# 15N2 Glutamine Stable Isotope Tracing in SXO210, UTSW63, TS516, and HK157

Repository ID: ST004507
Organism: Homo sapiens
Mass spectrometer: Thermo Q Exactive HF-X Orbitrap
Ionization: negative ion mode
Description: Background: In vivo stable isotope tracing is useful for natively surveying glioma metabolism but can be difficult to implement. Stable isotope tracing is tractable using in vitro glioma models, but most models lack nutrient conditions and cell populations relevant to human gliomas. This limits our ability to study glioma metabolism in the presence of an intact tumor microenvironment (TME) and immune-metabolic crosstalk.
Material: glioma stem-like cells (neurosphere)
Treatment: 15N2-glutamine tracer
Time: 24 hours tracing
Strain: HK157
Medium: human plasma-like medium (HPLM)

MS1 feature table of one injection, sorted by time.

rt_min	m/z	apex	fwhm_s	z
12.85	408.899	1.8e5	134	-
12.85	386.008	1.2e5	12	-
12.85	417.956	8.0e4	9	-
12.85	483.985	7.4e4	10	-
12.85	395.974	6.4e4	10	-
12.85	477.964	5.0e4	7	-
12.85	194.856	4.6e4	42	-
12.85	432.898	4.4e4	9	-
12.85	161.018	4.1e4	16	-
12.85	468.011	4.1e4	9	-
12.85	89.998	3.8e4	10	-
12.87	146.046	4.9e4	13	-
12.91	76.970	1.3e5	11	-
12.91	384.985	5.8e4	21	-
12.91	227.912	5.5e4	25	-
12.91	466.868	3.8e4	49	-
12.93	119.058	5.5e4	30	-
12.95	142.929	1.0e5	42	-
12.95	168.031	3.8e4	16	-
12.97	145.098	4.7e5	18	1
12.97	227.101	1.6e5	23	-
12.97	76.970	1.2e5	32	-
12.97	203.057	4.0e4	23	-
12.97	73.018	3.9e4	123	-
12.99	384.834	5.8e4	57	-
12.99	325.161	5.3e4	16	-
12.99	103.040	3.9e4	103	-
12.99	116.905	3.9e4	25	-
13.01	194.909	6.1e4	40	-
13.01	194.910	5.9e4	27	-
13.01	280.957	3.7e4	96	-
13.02	169.031	1.0e5	18	-
13.02	164.011	5.7e4	18	-
13.02	211.939	5.2e4	37	-
13.02	141.048	4.2e4	26	-
13.04	136.943	1.9e5	35	-
13.04	110.940	1.0e5	43	-
13.04	168.949	9.9e4	51	-
13.04	132.982	3.9e4	89	-
13.06	114.980	9.7e4	242	-
